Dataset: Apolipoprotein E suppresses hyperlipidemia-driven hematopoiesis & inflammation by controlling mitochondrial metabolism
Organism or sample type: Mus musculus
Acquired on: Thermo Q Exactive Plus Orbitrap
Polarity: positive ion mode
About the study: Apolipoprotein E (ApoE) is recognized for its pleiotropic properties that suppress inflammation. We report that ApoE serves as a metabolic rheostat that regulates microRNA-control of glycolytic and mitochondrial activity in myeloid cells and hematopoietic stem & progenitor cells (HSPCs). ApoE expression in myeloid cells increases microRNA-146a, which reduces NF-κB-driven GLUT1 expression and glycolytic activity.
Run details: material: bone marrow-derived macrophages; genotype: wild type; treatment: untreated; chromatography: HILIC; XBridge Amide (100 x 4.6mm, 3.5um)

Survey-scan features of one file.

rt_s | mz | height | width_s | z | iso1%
248 | 262.2011 | 1.3e5 | 52 | - | -
248 | 70.0652 | 1.3e5 | 122 | - | -
248 | 201.1345 | 1.3e5 | 44 | - | -
248 | 201.9755 | 1.3e5 | 50 | - | -
248 | 182.1385 | 1.2e5 | 25 | - | -
248 | 340.2325 | 1.2e5 | 17 | - | -
248 | 227.1040 | 1.1e5 | 17 | - | -
248 | 331.1858 | 1.1e5 | 37 | - | -
249 | 173.0784 | 1.7e6 | 42 | 1 | 8
249 | 189.0523 | 8.2e5 | 39 | - | -
249 | 476.3060 | 6.8e5 | 32 | 1 | 27
249 | 283.1748 | 6.3e5 | 34 | - | -
249 | 267.0992 | 6.2e5 | 37 | - | -
249 | 250.1648 | 6.1e5 | 35 | - | -
249 | 240.1521 | 5.0e5 | 27 | - | -
249 | 288.1803 | 4.6e5 | 54 | - | -
249 | 281.1064 | 3.5e5 | 28 | - | -
249 | 298.1856 | 3.4e5 | 56 | - | -
249 | 283.0941 | 3.3e5 | 88 | - | -
249 | 278.1053 | 3.0e5 | 50 | - | -
249 | 281.1148 | 2.9e5 | 37 | - | -
249 | 295.1306 | 2.3e5 | 61 | - | -
249 | 116.1070 | 2.0e5 | 62 | - | -
249 | 282.1464 | 1.9e5 | 67 | - | -
249 | 271.1539 | 1.8e5 | 52 | - | -
249 | 269.1746 | 1.6e5 | 56 | - | -
249 | 269.0785 | 1.5e5 | 54 | - | -
249 | 297.1457 | 1.5e5 | 62 | - | -
249 | 276.2167 | 1.3e5 | 59 | - | -
249 | 252.1886 | 1.2e5 | 59 | - | -
249 | 313.1044 | 1.1e5 | 59 | - | -
249 | 332.2426 | 1.1e5 | 22 | - | -
249 | 117.1134 | 1.1e5 | 35 | - | -
249 | 123.0597 | 1.1e5 | 8 | - | -
249 | 187.1264 | 1.1e5 | 128 | - | -
249 | 536.1650 | 1.1e5 | 47 | - | -
249 | 339.1563 | 9.5e4 | 27 | - | -
249 | 364.1889 | 9.1e4 | 27 | - | -
251 | 206.1386 | 4.9e5 | 37 | - | -
251 | 253.0836 | 4.9e5 | 56 | - | -
251 | 393.1583 | 4.0e5 | 34 | - | -
251 | 169.1263 | 4.0e5 | 39 | - | -
251 | 177.1120 | 3.0e5 | 37 | - | -
251 | 217.1716 | 2.9e5 | 40 | - | -
251 | 225.1484 | 2.8e5 | 54 | - | -
251 | 145.0971 | 2.4e5 | 39 | - | -
251 | 88.0756 | 2.0e5 | 57 | - | -
251 | 318.1907 | 1.9e5 | 56 | - | -
251 | 180.1089 | 1.9e5 | 54 | - | -
251 | 114.0662 | 1.9e5 | 125 | - | -
251 | 113.1073 | 1.8e5 | 52 | - | -
251 | 376.2586 | 1.8e5 | 59 | - | -
251 | 259.1902 | 1.8e5 | 52 | - | -
251 | 253.1906 | 1.6e5 | 32 | - | -
251 | 288.2276 | 1.5e5 | 28 | - | -
251 | 193.1222 | 1.3e5 | 47 | - | -
251 | 224.0948 | 1.1e5 | 55 | - | -
251 | 340.2587 | 1.1e5 | 27 | - | -
251 | 60.0640 | 1.1e5 | 50 | - | -
251 | 290.2323 | 1.1e5 | 56 | - | -
251 | 324.1580 | 1.1e5 | 54 | - | -
251 | 196.1541 | 1.0e5 | 15 | - | -
251 | 153.0909 | 1.0e5 | 37 | - | -
251 | 350.2168 | 1.0e5 | 57 | - | -
251 | 243.0021 | 1.0e5 | 10 | - | -
251 | 348.2011 | 9.6e4 | 47 | - | -
251 | 146.1175 | 9.5e4 | 8 | - | -
251 | 234.0818 | 9.4e4 | 22 | - | -
251 | 359.2169 | 9.2e4 | 18 | - | -
251 | 359.1239 | 9.2e4 | 47 | - | -
251 | 330.1907 | 8.3e4 | 8 | - | -
251 | 297.0731 | 7.6e4 | 13 | - | -
251 | 311.0889 | 7.2e4 | 10 | - | -
253 | 90.0549 | 1.2e6 | 132 | - | -
253 | 274.2011 | 7.5e5 | 54 | 1 | 15
253 | 173.1284 | 4.6e5 | 123 | - | -
253 | 209.1382 | 4.0e5 | 28 | - | -
253 | 243.1589 | 3.9e5 | 52 | - | -
253 | 184.1808 | 1.9e5 | 57 | - | -
253 | 245.1746 | 1.9e5 | 49 | - | -
253 | 129.1022 | 1.8e5 | 115 | - | -
253 | 111.0916 | 1.8e5 | 71 | - | -
253 | 190.1073 | 1.8e5 | 49 | - | -
253 | 332.2064 | 1.6e5 | 57 | - | -
253 | 303.1910 | 1.5e5 | 47 | - | -
253 | 255.1203 | 1.5e5 | 49 | - | -
253 | 146.0600 | 1.5e5 | 28 | - | -
253 | 204.1230 | 1.1e5 | 50 | - | -
253 | 395.1947 | 1.1e5 | 40 | - | -
253 | 249.1345 | 1.1e5 | 61 | - | -
253 | 144.1018 | 9.7e4 | 57 | - | -
253 | 453.3430 | 9.7e4 | 23 | - | -
253 | 308.2063 | 9.5e4 | 17 | - | -
253 | 264.1805 | 7.9e4 | 32 | - | -
254 | 246.1699 | 1.4e6 | 49 | - | -
254 | 393.2855 | 1.2e6 | 62 | 1 | 26
254 | 247.1665 | 9.3e5 | 103 | 1 | 14
254 | 229.1433 | 9.2e5 | 47 | - | -
254 | 232.1542 | 9.2e5 | 49 | 1 | 14
254 | 260.1855 | 8.3e5 | 54 | 1 | 14
254 | 199.1487 | 8.2e5 | 40 | - | -
254 | 302.2434 | 7.2e5 | 62 | 1 | 15
254 | 211.1327 | 5.6e5 | 49 | - | -
254 | 274.1647 | 5.4e5 | 52 | - | -
254 | 337.1419 | 5.0e5 | 52 | - | -
254 | 230.1749 | 4.8e5 | 47 | - | -
254 | 89.0597 | 4.3e5 | 35 | - | -
254 | 227.1640 | 3.8e5 | 49 | - | -
254 | 316.2113 | 3.0e5 | 59 | - | -
254 | 185.1171 | 2.6e5 | 49 | - | -
254 | 445.2459 | 2.4e5 | 56 | - | -
254 | 125.0709 | 2.1e5 | 35 | - | -
254 | 283.1303 | 2.0e5 | 52 | - | -
254 | 327.2007 | 1.9e5 | 34 | - | -
254 | 174.1124 | 1.8e5 | 42 | - | -
254 | 194.1176 | 1.7e5 | 62 | - | -
254 | 167.1066 | 1.5e5 | 49 | - | -
254 | 209.1032 | 1.4e5 | 50 | - | -
254 | 115.0865 | 1.4e5 | 61 | - | -
254 | 174.1488 | 1.4e5 | 42 | - | -
254 | 286.2011 | 1.4e5 | 56 | - | -
254 | 172.1331 | 1.3e5 | 57 | - | -
254 | 245.1381 | 1.3e5 | 49 | - | -
254 | 313.2117 | 1.3e5 | 28 | - | -
254 | 271.0941 | 1.2e5 | 45 | - | -
254 | 173.1172 | 1.2e5 | 37 | - | -
254 | 375.0978 | 1.2e5 | 66 | - | -
254 | 199.1805 | 1.2e5 | 123 | - | -
254 | 208.1623 | 1.2e5 | 29 | - | -
254 | 311.1251 | 1.2e5 | 67 | - | -
254 | 521.3359 | 1.1e5 | 27 | - | -
254 | 214.1520 | 1.1e5 | 44 | - | -
254 | 208.1336 | 1.1e5 | 69 | - | -
254 | 279.1200 | 1.0e5 | 18 | - | -
254 | 188.1281 | 1.0e5 | 57 | - | -
254 | 193.1184 | 1.0e5 | 52 | - | -
254 | 314.1958 | 9.8e4 | 42 | - | -
254 | 320.2063 | 9.7e4 | 49 | - | -
254 | 290.1053 | 9.5e4 | 40 | - | -
254 | 233.1381 | 9.4e4 | 39 | - | -
254 | 126.0661 | 8.2e4 | 20 | - | -
256 | 124.0869 | 1.0e6 | 52 | - | -
256 | 262.1648 | 8.2e5 | 52 | 1 | 14
256 | 133.0858 | 6.6e5 | 37 | - | -
256 | 224.1855 | 5.1e5 | 123 | - | -
256 | 299.1002 | 5.1e5 | 35 | - | -
256 | 257.2018 | 5.0e5 | 32 | - | -
256 | 143.0815 | 4.9e5 | 39 | - | -
256 | 159.1127 | 4.5e5 | 118 | - | -
256 | 272.1855 | 4.5e5 | 45 | - | -
256 | 273.1808 | 4.3e5 | 57 | - | -
256 | 207.1590 | 4.3e5 | 125 | - | -
256 | 175.1076 | 3.9e5 | 52 | - | -
256 | 170.1287 | 3.4e5 | 61 | - | -
256 | 248.1491 | 3.2e5 | 45 | - | -
256 | 241.1795 | 2.9e5 | 52 | - | -
256 | 237.1096 | 2.7e5 | 66 | - | -
256 | 195.1134 | 2.4e5 | 32 | - | -
256 | 300.0923 | 2.0e5 | 35 | - | -
256 | 292.1752 | 1.9e5 | 50 | - | -
256 | 312.1551 | 1.8e5 | 44 | - | -
256 | 257.1383 | 1.8e5 | 52 | - | -
256 | 318.2271 | 1.8e5 | 57 | - | -
256 | 126.0549 | 1.8e5 | 64 | - | -
256 | 223.0938 | 1.7e5 | 54 | - | -
256 | 273.2060 | 1.5e5 | 50 | - | -
256 | 124.0523 | 1.5e5 | 22 | - | -
256 | 404.2193 | 1.5e5 | 54 | - | -
256 | 119.0856 | 1.4e5 | 47 | - | -
256 | 255.1953 | 1.3e5 | 54 | - | -
256 | 254.1597 | 1.2e5 | 45 | - | -
256 | 223.1538 | 1.1e5 | 52 | - | -
256 | 187.0614 | 1.1e5 | 42 | - | -
256 | 127.0865 | 1.1e5 | 55 | - | -
256 | 285.1692 | 1.1e5 | 56 | - | -
256 | 278.1596 | 9.9e4 | 40 | - | -
256 | 391.2835 | 9.5e4 | 37 | - | -
256 | 127.1118 | 9.1e4 | 30 | - | -
256 | 211.0121 | 8.8e4 | 57 | - | -
256 | 208.1440 | 8.0e4 | 22 | - | -
256 | 236.1643 | 7.3e4 | 34 | - | -
257 | 276.1439 | 2.7e5 | 52 | - | -
257 | 304.1751 | 2.5e5 | 61 | - | -
257 | 128.0705 | 1.9e5 | 64 | - | -
257 | 360.2012 | 1.8e5 | 57 | - | -
257 | 258.1700 | 1.6e5 | 54 | - | -
257 | 239.1281 | 1.5e5 | 50 | - | -
257 | 230.1388 | 1.3e5 | 56 | - | -
257 | 202.1151 | 1.2e5 | 35 | - | -
257 | 306.1907 | 1.1e5 | 54 | - | -
257 | 302.1596 | 1.0e5 | 52 | - | -
257 | 237.1484 | 1.0e5 | 49 | - | -
257 | 204.1593 | 8.7e4 | 27 | - | -
257 | 178.1225 | 7.4e4 | 10 | - | -
259 | 158.1539 | 2.5e5 | 67 | - | -
259 | 247.1733 | 1.5e5 | 45 | - | -
259 | 184.0603 | 1.2e5 | 39 | - | -
259 | 123.0505 | 1.2e5 | 25 | - | -
259 | 139.1116 | 1.1e5 | 51 | - | -
259 | 169.1223 | 9.7e4 | 37 | - | -
